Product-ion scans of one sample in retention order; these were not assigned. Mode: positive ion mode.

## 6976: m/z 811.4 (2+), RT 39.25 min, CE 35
strong (>30%): 680.0 736.5
medium (5-30%): 665.8 666.5 681.0 722.6 727.7 737.4 788.1 793.0 994.4 1065.4 1066.4 1164.4 1165.5 1221.5 1222.5
weak (<5%): 723.4 728.5 794.1 995.3 1166.5

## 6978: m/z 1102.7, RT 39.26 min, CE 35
strong (>30%): 665.3 666.3 1084.7
medium (5-30%): 339.2 340.2 485.4 486.2 607.2 608.3 647.3 648.4 891.7 892.4 893.4 1044.4 1084.0
weak (<5%): 487.2 505.3 514.3 632.4 834.3 1083.2

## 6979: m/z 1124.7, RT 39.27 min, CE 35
strong (>30%): 1065.6 1066.6
medium (5-30%): 994.6 995.6 1037.6 1038.6 1105.6 1106.6
weak (<5%): 863.5 864.5 898.6 949.6 1067.5 1095.5 1096.6

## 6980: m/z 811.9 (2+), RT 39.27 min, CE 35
strong (>30%): 680.2 681.0 736.7 737.5
medium (5-30%): 666.2 666.9 722.8 723.5 728.5 788.3 789.0 793.6 794.4 995.5 1066.5 1164.6 1165.5 1166.5 1222.5 1223.5
weak (<5%): 1067.4 1167.5

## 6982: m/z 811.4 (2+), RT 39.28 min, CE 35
strong (>30%): 680.0 736.6
medium (5-30%): 666.1 680.9 722.3 723.0 727.7 737.4 788.1 793.6 1065.3 1066.3 1164.4 1165.5 1221.5 1222.5
weak (<5%): 308.3 666.9 792.7 994.4 1166.6 1223.4

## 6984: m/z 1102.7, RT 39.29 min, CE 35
strong (>30%): 647.3 665.3 666.3 1084.6
medium (5-30%): 339.2 391.3 485.3 486.2 487.3 504.1 505.2 607.1 608.2 633.4 648.3 892.2 893.3 971.3 1043.4 1044.5 1083.6
weak (<5%): 746.2

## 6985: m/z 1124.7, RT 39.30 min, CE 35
strong (>30%): 1065.6 1066.6
medium (5-30%): 994.5 995.6 1037.5 1038.5 1067.6 1105.6 1106.6
weak (<5%): 863.4 864.4 949.5 1062.7 1095.6 1096.5

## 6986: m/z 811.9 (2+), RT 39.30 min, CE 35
strong (>30%): 680.3 681.0 736.8 737.4
medium (5-30%): 666.2 667.0 723.1 727.8 728.5 788.3 789.0 793.6 794.5 995.4 1065.4 1066.4 1164.6 1165.5 1166.5 1221.6 1222.6 1223.5

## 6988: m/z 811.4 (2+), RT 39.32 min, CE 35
strong (>30%): 666.1 679.7 680.5 736.3 737.0 1164.5
medium (5-30%): 308.2 667.0 722.6 727.6 788.0 788.8 793.2 794.1 994.4 1065.3 1066.3 1165.5 1166.5 1221.5 1222.5
weak (<5%): 728.3

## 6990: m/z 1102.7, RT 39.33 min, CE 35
strong (>30%): 665.2 666.3 1084.6
medium (5-30%): 339.2 391.4 485.4 486.2 504.3 607.3 608.2 647.3 648.3 891.3 892.4 893.3 971.3 989.5 1043.7 1044.4 1083.4
weak (<5%): 340.2 632.3

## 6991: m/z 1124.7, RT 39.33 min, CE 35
strong (>30%): 1065.6 1066.6
medium (5-30%): 994.6 995.5 1037.6 1038.6 1105.6 1106.6
weak (<5%): 863.5 864.5 898.5 949.5 1067.5 1095.6 1096.6

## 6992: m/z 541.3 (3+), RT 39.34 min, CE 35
strong (>30%): 736.7
medium (5-30%): 491.6 510.0 680.2 737.4
weak (<5%): 405.0 475.1 482.2 489.5 498.0 525.9 583.2 626.2 627.2

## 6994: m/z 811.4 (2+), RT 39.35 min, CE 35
strong (>30%): 680.0 736.6
medium (5-30%): 666.0 681.0 722.5 728.0 737.4 788.0 788.8 793.1 994.4 1065.4 1066.4 1164.5 1165.5 1166.4 1221.5 1222.5
weak (<5%): 308.2 666.9 723.4 794.1

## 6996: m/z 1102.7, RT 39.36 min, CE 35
strong (>30%): 665.1 666.2 1044.5
medium (5-30%): 339.3 372.2 391.3 485.2 486.3 607.3 608.3 647.3 648.4 892.4 893.3 989.4 1083.9 1084.6
weak (<5%): 504.3 599.3 835.2 971.3 1043.1

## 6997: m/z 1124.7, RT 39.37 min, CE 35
strong (>30%): 1065.5 1066.6
medium (5-30%): 994.5 995.5 1037.6 1038.6 1105.5 1106.6
weak (<5%): 863.5 864.5 899.6 1067.6 1095.5 1096.5

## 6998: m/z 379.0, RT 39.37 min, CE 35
strong (>30%): 310.0 311.0

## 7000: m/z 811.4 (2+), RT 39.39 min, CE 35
strong (>30%): 679.8 680.5 736.6
medium (5-30%): 666.1 722.6 727.6 737.5 788.1 793.1 994.4 1065.3 1164.5 1165.5 1221.4 1222.5
weak (<5%): 666.9 723.4 788.9 794.0 1066.4 1166.5 1223.6

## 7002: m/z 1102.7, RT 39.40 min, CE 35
strong (>30%): 665.2 666.3 1084.5
medium (5-30%): 339.1 391.4 485.2 486.2 487.1 607.2 608.3 647.3 648.3 835.3 892.6 893.4 989.6 1044.3 1083.6
weak (<5%): 504.3 515.2 598.2 988.5

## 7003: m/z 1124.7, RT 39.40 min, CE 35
strong (>30%): 1066.6
medium (5-30%): 995.5 1038.6 1065.7 1067.7 1105.7 1106.6
weak (<5%): 863.4 864.6 949.6 994.4 1062.7 1096.6

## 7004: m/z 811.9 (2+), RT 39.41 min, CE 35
strong (>30%): 680.5 736.9
medium (5-30%): 666.3 667.1 679.9 681.5 722.8 723.5 728.1 738.0 788.3 789.0 793.7 1066.4 1164.6 1165.5 1166.5 1222.5
weak (<5%): 995.4 1065.4 1221.5 1223.5

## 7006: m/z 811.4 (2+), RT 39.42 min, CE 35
strong (>30%): 680.1 736.6
medium (5-30%): 666.1 681.0 722.3 723.0 727.7 737.5 788.0 793.6 1065.4 1066.4 1164.4 1165.5 1221.5 1222.5
weak (<5%): 308.2 666.9 728.4 789.0 994.4 1166.6

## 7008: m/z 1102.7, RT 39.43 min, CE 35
strong (>30%): 665.3 666.3 1084.4
medium (5-30%): 339.0 391.2 485.2 486.2 487.3 504.4 607.2 608.3 647.2 648.3 892.3 893.3 989.5 1044.3
weak (<5%): 505.3 514.1 632.2 834.3 971.3

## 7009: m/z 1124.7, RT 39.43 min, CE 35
strong (>30%): 1065.5 1066.6
medium (5-30%): 995.5 1038.6 1067.6 1105.6 1106.6
weak (<5%): 863.3 864.5 994.7 1037.5 1062.7 1096.6 1107.7

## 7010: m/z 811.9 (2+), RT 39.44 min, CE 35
strong (>30%): 680.2 736.7 737.5
medium (5-30%): 666.3 667.0 681.0 722.9 723.5 728.6 788.5 793.5 995.5 1065.4 1066.4 1164.5 1165.5 1166.5 1222.5 1223.5
weak (<5%): 994.5 1067.4 1221.5

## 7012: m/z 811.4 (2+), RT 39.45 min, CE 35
strong (>30%): 680.1 736.6
medium (5-30%): 665.8 666.5 681.0 722.4 723.0 727.6 737.4 788.2 793.7 1065.4 1066.5 1164.4 1165.4 1166.5 1221.5 1222.5
weak (<5%): 788.9 792.8 994.4 1223.5

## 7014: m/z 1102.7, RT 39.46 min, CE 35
strong (>30%): 665.2 666.3 1044.5 1084.6
medium (5-30%): 339.2 485.2 486.2 505.2 514.4 607.2 608.3 647.3 648.4 892.4 893.3 971.4 1043.5 1083.4
weak (<5%): 746.1 874.5 875.2 989.5

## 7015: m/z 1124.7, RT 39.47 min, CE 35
strong (>30%): 1065.6 1066.5
medium (5-30%): 995.5 1038.6 1067.6 1105.7 1106.6
weak (<5%): 863.4 864.5 949.6 994.6 1096.5 1107.6

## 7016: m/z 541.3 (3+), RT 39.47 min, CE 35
strong (>30%): 736.7
medium (5-30%): 491.6 497.9 510.0 526.0 680.2 737.4
weak (<5%): 405.2 583.1

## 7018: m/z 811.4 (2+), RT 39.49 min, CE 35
strong (>30%): 680.1 736.6
medium (5-30%): 666.1 680.9 722.6 727.7 737.4 787.8 788.4 793.1 1065.5 1066.4 1164.4 1165.5 1166.5 1221.5 1222.6
weak (<5%): 538.2 666.9 723.5 793.8 994.5

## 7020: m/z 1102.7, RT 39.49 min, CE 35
strong (>30%): 665.2 666.2 1084.7
medium (5-30%): 339.1 340.2 485.4 486.2 487.2 514.3 607.2 608.2 647.3 648.3 892.4 893.3 971.4 989.3 1044.4 1083.7
weak (<5%): 505.1 632.4 746.5

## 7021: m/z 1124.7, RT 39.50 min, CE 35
strong (>30%): 1065.6 1066.5
medium (5-30%): 994.6 995.6 1038.5 1067.6 1105.6 1106.6
weak (<5%): 863.4 864.6 899.6 949.5 1037.6 1095.6 1096.6

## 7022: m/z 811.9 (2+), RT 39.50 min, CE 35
strong (>30%): 680.4 736.8 737.4
medium (5-30%): 666.2 666.8 681.5 722.8 723.5 728.1 788.3 789.0 793.6 995.4 1065.4 1066.4 1067.4 1164.5 1165.5 1166.5 1221.6 1222.5 1223.5

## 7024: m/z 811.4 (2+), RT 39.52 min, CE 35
strong (>30%): 680.1 736.6
medium (5-30%): 666.0 681.0 722.7 727.7 737.5 787.7 788.4 793.2 1065.4 1066.4 1164.4 1165.5 1166.5 1221.6 1222.5
weak (<5%): 308.2 667.0 723.4 794.0 994.3

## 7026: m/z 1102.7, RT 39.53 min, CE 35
strong (>30%): 665.3 666.3 1084.5
medium (5-30%): 339.1 485.4 486.3 487.3 504.2 515.1 607.2 608.3 647.2 648.2 892.4 1044.3 1083.7
weak (<5%): 357.3 391.4 514.2 860.4 971.5 1043.4

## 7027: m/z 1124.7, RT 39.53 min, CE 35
strong (>30%): 1065.6 1066.6
medium (5-30%): 994.5 995.5 1037.5 1038.6 1105.6 1106.6
weak (<5%): 863.4 864.5 898.6 948.8 1062.7 1067.5 1095.6 1096.7

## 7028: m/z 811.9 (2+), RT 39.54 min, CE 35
strong (>30%): 680.2 681.0 736.7 737.4
medium (5-30%): 666.2 667.0 722.7 723.5 728.5 788.5 789.4 793.7 1065.3 1066.4 1067.4 1164.5 1165.5 1166.5 1221.5 1222.5 1223.4
weak (<5%): 727.8

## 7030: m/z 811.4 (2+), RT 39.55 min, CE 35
strong (>30%): 679.7 680.5 736.6
medium (5-30%): 666.1 722.6 727.7 737.4 788.1 793.3 994.4 1065.4 1066.4 1164.5 1165.5 1221.5 1222.5
weak (<5%): 308.2 667.0 780.3 789.1 794.0 1166.6

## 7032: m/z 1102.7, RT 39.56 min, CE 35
strong (>30%): 665.2 666.3 1084.7
medium (5-30%): 339.2 485.2 486.2 487.2 504.2 607.4 608.3 647.3 648.4 892.4 1044.4 1083.7
weak (<5%): 391.2 537.4 599.4 746.4 834.3 893.3 970.5

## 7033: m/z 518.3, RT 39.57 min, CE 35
strong (>30%): 184.1 500.3

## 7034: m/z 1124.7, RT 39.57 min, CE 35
strong (>30%): 1065.6 1066.6
medium (5-30%): 995.6 1038.6 1067.5 1105.7 1106.6
weak (<5%): 864.4 949.7 994.7 1037.8 1096.7

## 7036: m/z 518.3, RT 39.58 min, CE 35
strong (>30%): 184.1 500.3

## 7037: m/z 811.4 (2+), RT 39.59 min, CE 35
strong (>30%): 666.1 680.0 736.3 737.0 1164.4
medium (5-30%): 667.0 680.9 722.6 727.6 728.5 788.1 788.9 793.1 794.0 994.4 1065.4 1066.5 1165.5 1221.5 1222.5
weak (<5%): 1166.4 1223.5

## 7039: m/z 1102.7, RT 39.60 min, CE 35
strong (>30%): 665.2 666.3 1084.6
medium (5-30%): 339.2 391.2 485.2 486.3 487.4 504.2 537.1 607.3 608.2 647.2 648.2 891.4 893.4 989.2 1043.3 1044.3 1083.6
weak (<5%): 892.3 1074.5

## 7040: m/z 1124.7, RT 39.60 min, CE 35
strong (>30%): 1065.5 1066.6
medium (5-30%): 995.5 1038.7 1105.7 1106.6
weak (<5%): 863.5 864.5 949.6 994.5 1067.7 1096.5

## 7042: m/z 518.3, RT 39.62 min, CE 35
strong (>30%): 184.2 500.2

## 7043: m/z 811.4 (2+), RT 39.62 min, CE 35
strong (>30%): 680.0 736.6
medium (5-30%): 665.9 666.5 681.0 722.6 727.6 737.4 787.8 788.5 793.4 1065.4 1066.5 1164.4 1165.5 1221.5 1222.5
weak (<5%): 723.6 794.1 994.4 1166.5 1223.5

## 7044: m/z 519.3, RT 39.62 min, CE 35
strong (>30%): 184.1 500.3 501.3
medium (5-30%): 185.1

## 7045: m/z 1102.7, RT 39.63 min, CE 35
strong (>30%): 665.3 666.3 1084.5
medium (5-30%): 339.2 372.2 485.4 486.2 487.2 504.4 536.3 607.2 608.1 647.2 648.3 892.2 971.6 1044.4 1083.6
weak (<5%): 392.3 891.4 988.7 989.4

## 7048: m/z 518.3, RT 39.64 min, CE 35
strong (>30%): 184.0 500.3

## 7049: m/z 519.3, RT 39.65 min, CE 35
strong (>30%): 184.1 500.3 501.3
medium (5-30%): 185.2

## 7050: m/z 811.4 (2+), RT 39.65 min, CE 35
strong (>30%): 680.0 736.5
medium (5-30%): 666.0 681.0 722.6 737.5 787.8 788.5 793.0 1065.4 1066.5 1164.5 1165.5 1221.5 1222.5
weak (<5%): 308.2 667.0 723.5 727.6 728.5 994.3 1166.5

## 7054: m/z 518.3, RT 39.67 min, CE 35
strong (>30%): 184.1 500.3

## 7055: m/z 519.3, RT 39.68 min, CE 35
strong (>30%): 184.1 500.2 501.4
medium (5-30%): 185.2

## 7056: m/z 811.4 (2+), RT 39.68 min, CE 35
strong (>30%): 679.7 680.4 736.5
medium (5-30%): 665.8 666.5 722.6 737.5 788.1 793.6 1065.4 1066.5 1164.5 1165.5 1221.4 1222.5
weak (<5%): 723.4 727.5 728.4 789.0 792.8 994.4 1166.4

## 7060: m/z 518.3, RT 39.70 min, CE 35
strong (>30%): 184.1 500.3

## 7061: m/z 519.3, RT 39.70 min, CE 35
strong (>30%): 184.1 500.3 501.3
medium (5-30%): 185.2

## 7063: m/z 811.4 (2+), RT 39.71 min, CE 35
strong (>30%): 666.1 679.8 680.5 722.6 736.3 736.9 1164.5
medium (5-30%): 308.2 666.9 723.5 728.2 787.8 788.6 793.1 793.7 994.5 1065.4 1066.4 1165.5 1166.5 1221.5 1222.6

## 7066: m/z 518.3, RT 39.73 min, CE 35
strong (>30%): 184.1 500.2

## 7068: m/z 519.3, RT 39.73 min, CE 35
strong (>30%): 184.1 500.3 501.4
medium (5-30%): 185.2

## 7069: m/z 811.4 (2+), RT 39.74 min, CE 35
strong (>30%): 680.1 736.6
medium (5-30%): 666.1 681.0 722.6 728.2 737.5 787.8 788.5 793.2 994.4 1065.4 1066.4 1164.4 1165.5 1221.5 1222.5
weak (<5%): 308.3 667.0 723.4 794.0 1166.6

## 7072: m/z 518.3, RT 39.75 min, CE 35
strong (>30%): 184.1 500.3

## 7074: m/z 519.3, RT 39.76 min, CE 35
strong (>30%): 184.1 500.4 501.4
medium (5-30%): 185.1

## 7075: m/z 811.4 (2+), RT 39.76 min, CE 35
strong (>30%): 680.1 736.6
medium (5-30%): 666.0 680.9 722.6 737.3 787.8 788.4 793.6 1065.4 1066.4 1164.5 1165.5 1166.6 1221.5 1222.4
weak (<5%): 666.9 723.4 727.6 728.4 994.4 995.4

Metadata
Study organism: Spinacia oleracea
MS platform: LTQ-FT (Thermo Fisher Scientific)
This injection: organism: Spinacia oleracea; treatment: normal film; tissue: leaf; cultivar: Kanaji
